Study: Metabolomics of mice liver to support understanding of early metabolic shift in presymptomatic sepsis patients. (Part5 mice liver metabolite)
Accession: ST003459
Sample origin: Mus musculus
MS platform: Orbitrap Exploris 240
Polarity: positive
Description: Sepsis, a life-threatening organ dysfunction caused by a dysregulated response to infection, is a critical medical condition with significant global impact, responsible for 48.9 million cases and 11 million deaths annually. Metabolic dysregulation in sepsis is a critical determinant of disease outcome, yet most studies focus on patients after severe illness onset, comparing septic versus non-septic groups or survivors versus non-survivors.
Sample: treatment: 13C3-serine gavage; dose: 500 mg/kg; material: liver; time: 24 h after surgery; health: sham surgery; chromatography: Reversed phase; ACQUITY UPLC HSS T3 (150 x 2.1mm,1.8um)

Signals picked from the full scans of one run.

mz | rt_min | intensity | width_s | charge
714.918 | 7.29 | 8.6e5 | 3 | -
225.043 | 7.29 | 8.1e5 | 3 | -
155.107 | 7.32 | 8.1e5 | 7 | -
792.427 | 7.35 | 7.3e5 | 6 | -
734.718 | 7.36 | 8.6e5 | 3 | -
839.104 | 7.36 | 7.5e5 | 5 | -
783.299 | 7.37 | 9.7e5 | 5 | 3
812.632 | 7.38 | 7.9e5 | 4 | -
867.048 | 7.38 | 6.4e5 | 4 | -
758.793 | 7.39 | 6.1e5 | 3 | -
789.060 | 7.40 | 1.0e6 | 3 | -
701.164 | 7.40 | 9.9e5 | 3 | -
919.928 | 7.41 | 9.0e5 | 3 | -
767.241 | 7.41 | 7.5e5 | 6 | -
767.067 | 7.42 | 7.1e5 | 5 | -
890.195 | 7.46 | 8.7e5 | 4 | -
767.026 | 7.46 | 8.0e5 | 5 | -
890.119 | 7.47 | 1.1e6 | 3 | -
798.523 | 7.47 | 8.5e5 | 4 | -
770.074 | 7.47 | 7.5e5 | 3 | -
746.846 | 7.48 | 1.2e6 | 5 | -
203.086 | 7.49 | 7.9e5 | 14 | -
155.107 | 7.52 | 5.7e5 | 5 | -
170.118 | 7.54 | 2.7e5 | 9 | -
158.027 | 7.57 | 9.6e5 | 3 | -
236.072 | 7.57 | 8.2e5 | 3 | -
236.162 | 7.58 | 5.3e5 | 3 | -
83.085 | 7.58 | 4.0e5 | 7 | -
347.170 | 7.59 | 1.1e6 | 3 | -
207.138 | 7.60 | 5.5e5 | 3 | -
225.110 | 7.61 | 5.4e5 | 4 | -
797.208 | 7.61 | 4.2e5 | 7 | -
238.178 | 7.61 | 4.1e5 | 5 | -
185.117 | 7.62 | 3.6e5 | 7 | -
483.304 | 7.63 | 9.4e5 | 3 | -
527.330 | 7.63 | 6.7e5 | 3 | -
164.984 | 7.63 | 2.7e5 | 5 | -
205.122 | 7.66 | 8.3e5 | 3 | -
819.651 | 7.66 | 7.1e5 | 3 | 1
852.299 | 7.66 | 3.3e5 | 3 | -
337.116 | 7.67 | 7.8e5 | 3 | -
186.149 | 7.67 | 5.7e5 | 3 | -
144.138 | 7.67 | 5.3e5 | 3 | -
169.122 | 7.67 | 2.5e5 | 4 | -
201.148 | 7.67 | 2.5e5 | 5 | -
163.075 | 7.68 | 7.5e5 | 3 | -
315.134 | 7.68 | 6.3e5 | 3 | -
384.296 | 7.68 | 5.6e5 | 3 | -
367.269 | 7.68 | 4.1e5 | 3 | -
381.297 | 7.69 | 2.6e5 | 6 | -
322.915 | 7.69 | 2.2e5 | 7 | -
273.110 | 7.72 | 6.6e5 | 3 | -
200.165 | 7.72 | 4.1e5 | 3 | -
495.224 | 7.73 | 1.1e6 | 3 | -
299.062 | 7.73 | 1.0e6 | 4 | -
199.180 | 7.74 | 4.4e5 | 7 | -
785.451 | 7.74 | 3.4e5 | 5 | -
757.585 | 7.74 | 3.3e5 | 6 | -
242.212 | 7.75 | 8.2e5 | 3 | -
227.212 | 7.75 | 7.0e5 | 3 | -
95.085 | 7.75 | 6.1e5 | 5 | -
246.222 | 7.75 | 4.4e5 | 3 | -
249.149 | 7.77 | 3.2e5 | 5 | -
109.101 | 7.78 | 9.2e5 | 5 | -
255.158 | 7.78 | 4.3e5 | 7 | -
241.177 | 7.79 | 4.9e5 | 3 | -
195.138 | 7.80 | 3.3e5 | 14 | -
217.143 | 7.80 | 3.1e5 | 3 | -
123.080 | 7.80 | 2.6e5 | 5 | -
346.222 | 7.81 | 7.5e5 | 3 | -
219.138 | 7.81 | 3.4e5 | 4 | -
231.159 | 7.81 | 1.8e5 | 3 | -
225.043 | 7.82 | 6.9e5 | 3 | -
796.499 | 7.82 | 2.4e5 | 7 | -
240.196 | 7.83 | 5.2e5 | 4 | -
215.164 | 7.83 | 4.2e5 | 5 | -
183.138 | 7.83 | 3.3e5 | 9 | -
325.143 | 7.83 | 1.9e5 | 5 | -
226.951 | 7.83 | 1.9e5 | 59 | -
265.104 | 7.84 | 1.1e6 | 3 | -
170.154 | 7.84 | 7.8e5 | 3 | -
237.157 | 7.84 | 7.0e5 | 3 | -
241.141 | 7.84 | 4.5e5 | 3 | -
100.076 | 7.84 | 3.1e5 | 11 | -
308.170 | 7.85 | 6.1e5 | 3 | -
81.070 | 7.85 | 5.9e5 | 3 | -
237.147 | 7.85 | 5.0e5 | 5 | -
197.154 | 7.85 | 3.4e5 | 22 | -
185.154 | 7.85 | 2.4e5 | 5 | -
317.243 | 7.87 | 6.0e5 | 3 | -
102.091 | 7.87 | 3.3e5 | 4 | -
348.990 | 7.88 | 7.6e5 | 3 | -
254.994 | 7.88 | 5.7e5 | 3 | -
98.984 | 7.88 | 5.2e5 | 3 | -
123.117 | 7.88 | 1.9e5 | 44 | -
268.238 | 7.88 | 1.8e5 | 3 | -
534.254 | 7.89 | 1.1e6 | 3 | -
350.987 | 7.89 | 5.9e5 | 3 | -
176.989 | 7.89 | 4.6e5 | 3 | -
244.206 | 7.89 | 3.7e5 | 3 | -
842.772 | 7.89 | 3.2e5 | 5 | -
223.116 | 7.91 | 2.0e5 | 3 | -
118.979 | 7.91 | 1.7e5 | 50 | -
210.185 | 7.92 | 1.9e5 | 3 | -
202.180 | 7.93 | 6.8e5 | 3 | -
266.139 | 7.93 | 4.6e5 | 3 | -
242.211 | 7.93 | 4.5e5 | 4 | -
304.894 | 7.93 | 4.4e5 | 76 | -
269.174 | 7.93 | 1.9e5 | 16 | -
620.291 | 7.94 | 8.1e5 | 3 | -
376.297 | 7.96 | 6.4e5 | 20 | -
396.274 | 7.96 | 3.2e5 | 3 | -
217.143 | 7.96 | 2.0e5 | 9 | -
304.175 | 7.96 | 1.8e5 | 76 | -
450.825 | 7.96 | 1.6e5 | 50 | -
179.107 | 7.98 | 5.6e5 | 3 | -
97.101 | 7.98 | 5.5e5 | 3 | -
177.127 | 7.98 | 4.8e5 | 3 | -
277.179 | 7.98 | 3.3e5 | 3 | -
683.294 | 7.98 | 1.8e5 | 53 | -
183.174 | 7.98 | 1.6e5 | 33 | -
313.274 | 7.98 | 1.3e5 | 9 | -
255.232 | 7.98 | 1.2e5 | 3 | -
309.204 | 7.99 | 5.2e5 | 5 | -
369.384 | 7.99 | 4.2e5 | 16 | -
187.148 | 7.99 | 3.2e5 | 3 | -
427.317 | 7.99 | 3.1e5 | 3 | -
340.348 | 7.99 | 2.6e5 | 18 | -
205.159 | 7.99 | 2.5e5 | 4 | -
223.169 | 8.00 | 3.0e5 | 14 | -
760.582 | 8.00 | 2.3e5 | 10 | -
213.185 | 8.00 | 2.3e5 | 14 | -
382.296 | 8.00 | 2.2e5 | 3 | -
219.174 | 8.00 | 1.2e5 | 4 | -
228.269 | 8.01 | 7.8e5 | 3 | -
285.206 | 8.01 | 2.7e5 | 3 | -
213.149 | 8.01 | 2.7e5 | 7 | -
307.188 | 8.01 | 2.3e5 | 3 | -
318.281 | 8.02 | 3.9e5 | 3 | -
181.122 | 8.02 | 3.3e5 | 5 | -
384.274 | 8.02 | 3.2e5 | 5 | -
267.195 | 8.02 | 2.8e5 | 10 | -
297.242 | 8.02 | 2.6e5 | 4 | -
173.117 | 8.02 | 1.4e5 | 6 | -
295.190 | 8.03 | 4.5e5 | 3 | -
299.062 | 8.03 | 2.7e5 | 7 | -
194.116 | 8.03 | 2.3e5 | 82 | -
371.315 | 8.03 | 1.3e5 | 3 | -
198.185 | 8.04 | 3.8e5 | 3 | -
196.170 | 8.04 | 1.7e5 | 56 | -
123.080 | 8.04 | 1.6e5 | 50 | -
288.290 | 8.05 | 9.1e5 | 7 | 1
485.811 | 8.05 | 7.0e5 | 3 | -
258.206 | 8.05 | 4.5e5 | 4 | -
227.201 | 8.06 | 6.7e5 | 4 | -
210.185 | 8.06 | 2.3e5 | 4 | -
217.106 | 8.06 | 1.5e5 | 47 | -
117.091 | 8.06 | 1.4e5 | 32 | -
446.254 | 8.07 | 7.2e5 | 3 | -
119.086 | 8.07 | 6.1e5 | 3 | -
437.194 | 8.07 | 5.0e5 | 3 | -
319.175 | 8.07 | 3.8e5 | 3 | -
173.154 | 8.07 | 3.5e5 | 5 | -
184.170 | 8.07 | 3.3e5 | 3 | -
71.086 | 8.07 | 1.4e5 | 16 | -
333.300 | 8.07 | 1.3e5 | 7 | -
219.138 | 8.08 | 8.0e5 | 4 | -
616.177 | 8.08 | 7.0e5 | 3 | -
271.188 | 8.08 | 2.9e5 | 4 | -
87.077 | 8.08 | 2.5e5 | 39 | -
115.112 | 8.08 | 2.3e5 | 3 | -
341.305 | 8.08 | 2.1e5 | 12 | -
278.888 | 8.08 | 1.5e5 | 12 | -
128.107 | 8.08 | 9.9e4 | 5 | -
381.298 | 8.10 | 6.7e5 | 14 | 1
620.363 | 8.10 | 3.6e5 | 3 | -
254.211 | 8.10 | 3.4e5 | 3 | -
272.222 | 8.10 | 2.8e5 | 3 | -
169.122 | 8.10 | 1.4e5 | 9 | -
230.248 | 8.11 | 7.3e5 | 3 | -
214.253 | 8.11 | 4.7e5 | 4 | -
217.122 | 8.11 | 2.9e5 | 6 | -
283.188 | 8.11 | 2.7e5 | 5 | -
83.060 | 8.11 | 1.3e5 | 43 | -
485.811 | 8.12 | 1.1e6 | 4 | -
331.217 | 8.12 | 3.2e5 | 4 | -
243.195 | 8.12 | 1.9e5 | 12 | -
115.039 | 8.12 | 1.6e5 | 18 | -
175.148 | 8.12 | 1.3e5 | 3 | -
120.102 | 8.12 | 1.0e5 | 5 | -
189.112 | 8.13 | 8.1e5 | 3 | -
129.055 | 8.13 | 7.7e5 | 3 | -
143.070 | 8.13 | 4.0e5 | 3 | -
253.180 | 8.13 | 3.6e5 | 10 | -
111.044 | 8.13 | 3.0e5 | 3 | -
225.128 | 8.13 | 2.0e5 | 3 | -
377.301 | 8.13 | 1.8e5 | 14 | -
249.146 | 8.14 | 8.8e5 | 3 | -
706.328 | 8.14 | 4.9e5 | 3 | -
253.141 | 8.14 | 2.9e5 | 5 | -
149.132 | 8.14 | 2.4e5 | 3 | -
382.837 | 8.14 | 2.3e5 | 60 | -
228.232 | 8.14 | 1.1e5 | 15 | -
139.075 | 8.14 | 1.1e5 | 5 | -
193.122 | 8.14 | 1.0e5 | 4 | -
277.180 | 8.15 | 9.5e5 | 3 | 1
310.235 | 8.15 | 7.8e5 | 3 | -
177.127 | 8.15 | 4.0e5 | 4 | -
135.117 | 8.15 | 3.7e5 | 4 | -
294.206 | 8.15 | 3.7e5 | 3 | -
153.127 | 8.15 | 3.2e5 | 4 | -
219.174 | 8.15 | 2.8e5 | 6 | -
239.201 | 8.15 | 2.4e5 | 5 | -
237.185 | 8.15 | 2.3e5 | 19 | -
221.190 | 8.15 | 1.7e5 | 3 | -
153.091 | 8.15 | 1.3e5 | 15 | -
141.091 | 8.15 | 1.3e5 | 40 | -
84.081 | 8.15 | 1.2e5 | 7 | -
115.075 | 8.15 | 1.2e5 | 7 | -
290.269 | 8.16 | 1.0e6 | 3 | -
135.080 | 8.16 | 4.8e5 | 3 | -
149.096 | 8.16 | 2.4e5 | 3 | -
387.193 | 8.17 | 3.2e5 | 3 | -
182.009 | 8.17 | 2.3e5 | 3 | -
85.065 | 8.17 | 1.3e5 | 16 | -
177.993 | 8.17 | 1.2e5 | 10 | -
130.086 | 8.17 | 1.0e5 | 7 | -
267.925 | 8.18 | 2.0e5 | 34 | -
120.102 | 8.18 | 9.2e4 | 4 | -
217.162 | 8.19 | 1.9e5 | 9 | -
183.078 | 8.19 | 1.3e5 | 12 | -
413.266 | 8.19 | 1.0e5 | 3 | -
252.172 | 8.21 | 3.1e5 | 3 | -
91.054 | 8.21 | 1.1e5 | 3 | -
332.860 | 8.21 | 1.1e5 | 4 | -
432.280 | 8.21 | 9.9e4 | 5 | -
311.128 | 8.22 | 5.6e5 | 3 | -
223.075 | 8.22 | 3.3e5 | 3 | -
451.353 | 8.22 | 3.3e5 | 3 | -
356.186 | 8.22 | 2.6e5 | 5 | -
378.813 | 8.22 | 1.1e5 | 38 | -
230.248 | 8.23 | 4.3e5 | 4 | -
177.055 | 8.24 | 7.0e5 | 3 | -
251.128 | 8.24 | 4.6e5 | 3 | -
163.039 | 8.24 | 4.2e5 | 6 | -
129.127 | 8.24 | 3.5e5 | 3 | -
217.143 | 8.24 | 2.3e5 | 6 | -
116.107 | 8.24 | 1.6e5 | 49 | -
203.081 | 8.24 | 1.1e5 | 16 | -
227.127 | 8.24 | 1.1e5 | 5 | -
263.889 | 8.24 | 1.0e5 | 3 | -
239.162 | 8.25 | 8.9e5 | 4 | -
263.082 | 8.25 | 4.5e5 | 4 | -
689.929 | 8.25 | 3.4e5 | 3 | -
203.143 | 8.25 | 1.9e5 | 3 | -
173.117 | 8.25 | 1.2e5 | 6 | -
601.876 | 8.26 | 1.1e6 | 3 | -
111.117 | 8.26 | 9.5e5 | 5 | -
304.300 | 8.26 | 6.4e5 | 3 | -
342.170 | 8.26 | 2.2e5 | 3 | -
296.220 | 8.26 | 1.7e5 | 3 | -
236.072 | 8.26 | 1.3e5 | 36 | -
298.877 | 8.26 | 1.1e5 | 16 | -
313.957 | 8.26 | 9.3e4 | 8 | -
315.093 | 8.27 | 8.6e5 | 3 | -
337.075 | 8.27 | 7.9e5 | 3 | -
224.062 | 8.27 | 6.4e5 | 3 | -
229.143 | 8.27 | 5.4e5 | 3 | -
332.120 | 8.27 | 5.1e5 | 3 | -
298.082 | 8.27 | 4.4e5 | 3 | -
225.060 | 8.27 | 4.2e5 | 3 | -
343.209 | 8.27 | 2.3e5 | 3 | -
207.174 | 8.27 | 1.4e5 | 14 | -
113.096 | 8.27 | 1.4e5 | 8 | -
283.175 | 8.27 | 1.4e5 | 18 | -
190.077 | 8.27 | 9.9e4 | 32 | -
469.296 | 8.28 | 1.1e6 | 3 | 2
299.062 | 8.28 | 6.0e5 | 3 | -
288.253 | 8.28 | 5.6e5 | 3 | -
430.888 | 8.28 | 5.1e5 | 3 | -
432.885 | 8.28 | 4.0e5 | 3 | -
447.784 | 8.28 | 3.9e5 | 3 | -
452.870 | 8.28 | 2.8e5 | 3 | -
290.209 | 8.28 | 2.6e5 | 4 | -
428.891 | 8.28 | 2.6e5 | 3 | -
830.986 | 8.28 | 2.1e5 | 3 | -
243.195 | 8.28 | 2.0e5 | 7 | -
454.867 | 8.28 | 2.0e5 | 3 | -
434.882 | 8.28 | 1.6e5 | 3 | -
200.173 | 8.28 | 1.4e5 | 36 | -
268.227 | 8.29 | 7.0e5 | 3 | -
744.453 | 8.29 | 6.2e5 | 3 | -
656.401 | 8.29 | 4.5e5 | 3 | -
568.347 | 8.29 | 2.2e5 | 3 | -
444.807 | 8.29 | 9.6e4 | 7 | -
711.440 | 8.30 | 3.0e5 | 7 | 2
689.427 | 8.31 | 5.8e5 | 3 | 2
325.201 | 8.31 | 5.2e5 | 5 | -
185.154 | 8.31 | 4.5e5 | 3 | -
337.271 | 8.31 | 3.6e5 | 12 | -
167.143 | 8.31 | 3.5e5 | 3 | -
667.414 | 8.32 | 9.0e5 | 4 | 2
279.195 | 8.32 | 3.1e5 | 3 | -
149.132 | 8.32 | 1.9e5 | 4 | -
267.157 | 8.32 | 1.9e5 | 3 | -
567.364 | 8.32 | 1.7e5 | 3 | -
723.934 | 8.32 | 1.4e5 | 4 | -
191.179 | 8.34 | 1.2e6 | 3 | -
209.190 | 8.34 | 1.1e6 | 3 | -
249.183 | 8.34 | 8.3e5 | 4 | -
485.811 | 8.34 | 6.0e5 | 3 | -
135.117 | 8.34 | 4.2e5 | 5 | -
121.101 | 8.34 | 2.2e5 | 5 | -
265.180 | 8.34 | 1.9e5 | 3 | -
97.065 | 8.34 | 1.4e5 | 35 | -
310.201 | 8.35 | 6.3e5 | 3 | -
315.157 | 8.35 | 2.6e5 | 3 | -
733.454 | 8.35 | 1.8e5 | 5 | -
90.091 | 8.35 | 1.2e5 | 47 | -
125.096 | 8.35 | 1.2e5 | 10 | -
272.258 | 8.36 | 8.6e5 | 3 | -
221.117 | 8.36 | 5.3e5 | 3 | -
920.558 | 8.36 | 5.0e5 | 5 | 1
277.180 | 8.36 | 3.1e5 | 5 | -
964.580 | 8.36 | 2.9e5 | 3 | 1
460.781 | 8.36 | 2.8e5 | 6 | -
115.039 | 8.36 | 1.8e5 | 5 | -
222.112 | 8.36 | 1.8e5 | 53 | -
145.967 | 8.36 | 1.6e5 | 50 | -
782.570 | 8.36 | 1.3e5 | 18 | -
186.149 | 8.36 | 1.3e5 | 55 | -
366.865 | 8.36 | 1.1e5 | 24 | -
759.574 | 8.36 | 1.0e5 | 9 | -
832.506 | 8.37 | 1.2e6 | 4 | 1
876.532 | 8.37 | 8.1e5 | 3 | 1
175.096 | 8.37 | 7.8e5 | 3 | -
119.034 | 8.37 | 4.0e5 | 3 | -
253.141 | 8.37 | 2.6e5 | 3 | -
392.243 | 8.37 | 2.4e5 | 3 | -
307.248 | 8.37 | 2.4e5 | 5 | -
416.756 | 8.37 | 2.4e5 | 3 | -
438.769 | 8.37 | 2.0e5 | 3 | -
115.075 | 8.37 | 1.4e5 | 15 | -
295.226 | 8.37 | 1.4e5 | 9 | -
84.081 | 8.37 | 1.1e5 | 32 | -
128.107 | 8.37 | 1.1e5 | 5 | -
654.259 | 8.37 | 1.0e5 | 10 | -
225.132 | 8.37 | 9.8e4 | 27 | -
313.237 | 8.37 | 9.4e4 | 3 | -
403.257 | 8.38 | 7.0e5 | 3 | 2
101.023 | 8.38 | 4.7e5 | 3 | -
211.169 | 8.38 | 4.6e5 | 9 | -
436.269 | 8.38 | 4.3e5 | 3 | -
269.173 | 8.38 | 3.3e5 | 3 | -
245.100 | 8.38 | 2.0e5 | 53 | -
157.086 | 8.38 | 1.9e5 | 3 | -
524.322 | 8.39 | 8.9e5 | 4 | 1
480.296 | 8.39 | 5.5e5 | 4 | -
725.521 | 8.39 | 1.3e5 | 11 | -
173.078 | 8.40 | 1.7e5 | 30 | -
367.257 | 8.41 | 4.3e5 | 3 | -
330.227 | 8.42 | 3.2e5 | 3 | -
86.060 | 8.42 | 2.7e5 | 4 | -
216.196 | 8.42 | 1.7e5 | 3 | -
104.071 | 8.42 | 1.4e5 | 5 | -
415.211 | 8.42 | 1.2e5 | 19 | -
281.912 | 8.42 | 1.0e5 | 5 | -
256.191 | 8.43 | 4.5e5 | 3 | -
183.102 | 8.43 | 4.4e5 | 5 | -
135.080 | 8.43 | 2.6e5 | 5 | -
165.091 | 8.43 | 2.5e5 | 5 | -
296.222 | 8.43 | 1.9e5 | 3 | -
121.065 | 8.43 | 1.2e5 | 3 | -
310.201 | 8.45 | 7.0e5 | 3 | -
205.159 | 8.45 | 4.5e5 | 3 | -
368.301 | 8.45 | 3.8e5 | 3 | -
353.266 | 8.45 | 3.2e5 | 59 | -
265.180 | 8.45 | 2.3e5 | 3 | -
315.157 | 8.45 | 1.8e5 | 3 | -
198.185 | 8.46 | 2.3e5 | 4 | -
248.900 | 8.46 | 1.0e5 | 15 | -
301.248 | 8.47 | 5.7e5 | 3 | -
289.194 | 8.47 | 3.0e5 | 3 | -
211.206 | 8.47 | 9.4e4 | 13 | -
291.195 | 8.48 | 1.1e6 | 4 | 1
331.188 | 8.48 | 8.0e5 | 3 | -
165.055 | 8.48 | 3.2e5 | 4 | -
253.143 | 8.48 | 2.6e5 | 4 | -
197.081 | 8.48 | 2.1e5 | 3 | -
307.248 | 8.48 | 2.0e5 | 3 | -
316.321 | 8.48 | 1.0e5 | 5 | -
365.278 | 8.49 | 7.3e5 | 3 | -
227.127 | 8.49 | 1.1e5 | 28 | -
179.107 | 8.49 | 9.8e4 | 21 | -
485.811 | 8.50 | 6.3e5 | 3 | -
240.232 | 8.50 | 3.1e5 | 3 | -
186.185 | 8.50 | 2.8e5 | 5 | -
293.175 | 8.50 | 1.5e5 | 10 | -
280.248 | 8.51 | 7.1e5 | 3 | -
221.117 | 8.52 | 1.2e6 | 4 | 1
